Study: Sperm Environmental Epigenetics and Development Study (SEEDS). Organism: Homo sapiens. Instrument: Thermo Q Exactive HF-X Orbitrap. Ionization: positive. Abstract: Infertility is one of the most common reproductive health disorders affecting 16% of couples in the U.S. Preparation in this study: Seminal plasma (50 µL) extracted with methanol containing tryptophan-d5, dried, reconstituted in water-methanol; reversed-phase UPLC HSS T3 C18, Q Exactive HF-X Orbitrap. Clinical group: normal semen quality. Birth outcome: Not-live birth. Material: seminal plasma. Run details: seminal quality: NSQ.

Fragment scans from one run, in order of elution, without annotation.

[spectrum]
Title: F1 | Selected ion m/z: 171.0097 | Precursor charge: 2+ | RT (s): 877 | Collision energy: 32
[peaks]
MZ: 62.9360 | height: 9
MZ: 72.0445 | height: 13
MZ: 74.9310 | height: 34
MZ: 78.9307 | height: 12
MZ: 79.9382 | height: 6
MZ: 89.0711 | height: 24
MZ: 92.9463 | height: 12
MZ: 95.9333 | height: 29
MZ: 96.9410 | height: 10
MZ: 97.9486 | height: 6
MZ: 106.9575 | height: 23
MZ: 108.9413 | height: 89
MZ: 110.9568 | height: 100
MZ: 124.9369 | height: 11
MZ: 124.9699 | height: 12
MZ: 126.9520 | height: 8
MZ: 128.9863 | height: 7
MZ: 136.9354 | height: 9
MZ: 138.9509 | height: 11
MZ: 155.0019 | height: 7
MZ: 156.9634 | height: 17
MZ: 157.0180 | height: 91

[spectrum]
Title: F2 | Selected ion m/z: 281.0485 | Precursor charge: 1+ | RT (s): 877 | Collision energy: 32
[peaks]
MZ: 69.0699 | height: 55
MZ: 80.9479 | height: 90
MZ: 81.0698 | height: 73
MZ: 83.0865 | height: 56
MZ: 84.9597 | height: 68
MZ: 95.0853 | height: 100
MZ: 97.1010 | height: 58
MZ: 99.0630 | height: 62
MZ: 109.1011 | height: 69
MZ: 165.0909 | height: 69
MZ: 180.8887 | height: 60
MZ: 202.8959 | height: 51
MZ: 208.8830 | height: 69
MZ: 226.8914 | height: 51
MZ: 238.8900 | height: 61
MZ: 281.0500 | height: 61

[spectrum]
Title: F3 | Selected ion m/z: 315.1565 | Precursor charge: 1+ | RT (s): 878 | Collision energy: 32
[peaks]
MZ: 57.0705 | height: 22
MZ: 80.9482 | height: 30
MZ: 84.9592 | height: 24
MZ: 105.0826 | height: 17
MZ: 171.0066 | height: 46
MZ: 187.1123 | height: 35
MZ: 203.0474 | height: 100
MZ: 259.1099 | height: 65
MZ: 300.1685 | height: 15
MZ: 301.0620 | height: 69

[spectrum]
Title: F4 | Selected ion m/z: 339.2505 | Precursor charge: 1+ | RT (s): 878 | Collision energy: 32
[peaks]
MZ: 67.9351 | height: 15
MZ: 80.9483 | height: 21
MZ: 144.9619 | height: 18
MZ: 202.8740 | height: 79
MZ: 203.8780 | height: 19
MZ: 218.8685 | height: 62
MZ: 219.8703 | height: 17
MZ: 220.8840 | height: 100
MZ: 248.8898 | height: 18
MZ: 279.1089 | height: 25
MZ: 292.9268 | height: 19
MZ: 304.9419 | height: 56
MZ: 310.9284 | height: 83
MZ: 311.3479 | height: 17
MZ: 322.9514 | height: 92
MZ: 328.9429 | height: 23
MZ: 336.9661 | height: 16

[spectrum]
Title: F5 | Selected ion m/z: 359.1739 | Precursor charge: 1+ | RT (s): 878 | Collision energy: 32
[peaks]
MZ: 112.9915 | height: 6
MZ: 131.0015 | height: 4
MZ: 239.1318 | height: 24
MZ: 257.1424 | height: 100
MZ: 271.1595 | height: 6
MZ: 275.1532 | height: 40
MZ: 313.1679 | height: 22
MZ: 327.0872 | height: 5
MZ: 331.1803 | height: 3

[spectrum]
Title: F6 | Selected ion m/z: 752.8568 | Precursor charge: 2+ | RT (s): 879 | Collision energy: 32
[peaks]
MZ: 163.4713 | height: 8
MZ: 167.5120 | height: 7
MZ: 276.9404 | height: 7
MZ: 302.8026 | height: 8
MZ: 307.7983 | height: 12
MZ: 309.8131 | height: 7
MZ: 313.8042 | height: 9
MZ: 380.7444 | height: 11
MZ: 397.8996 | height: 8
MZ: 416.2805 | height: 10
MZ: 435.9257 | height: 9
MZ: 437.9214 | height: 14
MZ: 439.9183 | height: 62
MZ: 440.9209 | height: 9
MZ: 453.9245 | height: 13
MZ: 524.6505 | height: 8
MZ: 529.9211 | height: 8
MZ: 552.8561 | height: 9
MZ: 596.8843 | height: 14
MZ: 598.8943 | height: 100
MZ: 599.8878 | height: 30
MZ: 711.8162 | height: 14

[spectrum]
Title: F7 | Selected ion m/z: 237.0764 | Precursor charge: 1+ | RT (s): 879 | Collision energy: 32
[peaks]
MZ: 73.0468 | height: 13
MZ: 80.9475 | height: 11
MZ: 84.9596 | height: 9
MZ: 99.0802 | height: 21
MZ: 107.0528 | height: 8
MZ: 148.8452 | height: 8
MZ: 149.0608 | height: 9
MZ: 179.9168 | height: 10
MZ: 179.9636 | height: 8
MZ: 180.9245 | height: 8
MZ: 195.9118 | height: 15
MZ: 196.9175 | height: 13
MZ: 197.9249 | height: 14
MZ: 205.9901 | height: 23
MZ: 208.0730 | height: 14
MZ: 223.9486 | height: 11
MZ: 223.9990 | height: 7
MZ: 224.0115 | height: 10
MZ: 224.0638 | height: 100
MZ: 224.9561 | height: 10
MZ: 226.0788 | height: 10
MZ: 231.1671 | height: 7

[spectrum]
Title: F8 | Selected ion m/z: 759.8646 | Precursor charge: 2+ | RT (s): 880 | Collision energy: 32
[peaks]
MZ: 291.8042 | height: 7
MZ: 303.8076 | height: 5
MZ: 307.8054 | height: 5
MZ: 397.9069 | height: 7
MZ: 405.8770 | height: 13
MZ: 423.8885 | height: 6
MZ: 435.9224 | height: 10
MZ: 437.9170 | height: 7
MZ: 439.9146 | height: 39
MZ: 440.9188 | height: 7
MZ: 453.9266 | height: 12
MZ: 538.8695 | height: 5
MZ: 584.9042 | height: 9
MZ: 596.8956 | height: 18
MZ: 597.9011 | height: 9
MZ: 598.8907 | height: 100
MZ: 599.8906 | height: 33
MZ: 600.8887 | height: 9
MZ: 612.8895 | height: 9
MZ: 613.8979 | height: 5
MZ: 757.8676 | height: 25
MZ: 920.8547 | height: 9

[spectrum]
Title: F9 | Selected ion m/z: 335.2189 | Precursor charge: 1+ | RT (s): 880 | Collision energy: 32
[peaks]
MZ: 67.8807 | height: 2
MZ: 91.0546 | height: 5
MZ: 109.1013 | height: 2
MZ: 200.8813 | height: 3
MZ: 216.8724 | height: 3
MZ: 275.1518 | height: 3
MZ: 303.1412 | height: 4
MZ: 303.2314 | height: 2
MZ: 317.2090 | height: 4
MZ: 335.2203 | height: 100

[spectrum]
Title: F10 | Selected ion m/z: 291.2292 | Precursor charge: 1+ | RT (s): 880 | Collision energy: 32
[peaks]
MZ: 57.0700 | height: 6
MZ: 72.9371 | height: 7
MZ: 80.9485 | height: 7
MZ: 82.8815 | height: 6
MZ: 99.9359 | height: 7
MZ: 176.0816 | height: 8
MZ: 191.8803 | height: 7
MZ: 202.8739 | height: 8
MZ: 208.8816 | height: 19
MZ: 218.8669 | height: 40
MZ: 219.8740 | height: 13
MZ: 220.8831 | height: 24
MZ: 249.1840 | height: 24
MZ: 259.1128 | height: 13
MZ: 262.8238 | height: 9
MZ: 263.8266 | height: 9
MZ: 276.9432 | height: 10
MZ: 291.2250 | height: 100

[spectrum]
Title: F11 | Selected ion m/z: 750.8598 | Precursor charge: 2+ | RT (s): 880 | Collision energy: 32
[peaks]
MZ: 180.7104 | height: 19
MZ: 302.7814 | height: 20
MZ: 307.7943 | height: 18
MZ: 439.9107 | height: 49
MZ: 440.9201 | height: 20
MZ: 453.9265 | height: 26
MZ: 595.9343 | height: 21
MZ: 596.8988 | height: 32
MZ: 598.8896 | height: 100

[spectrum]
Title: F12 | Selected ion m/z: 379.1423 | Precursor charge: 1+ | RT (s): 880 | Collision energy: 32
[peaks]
MZ: 80.9482 | height: 100
MZ: 215.9181 | height: 47
MZ: 266.9645 | height: 61
MZ: 350.4189 | height: 69
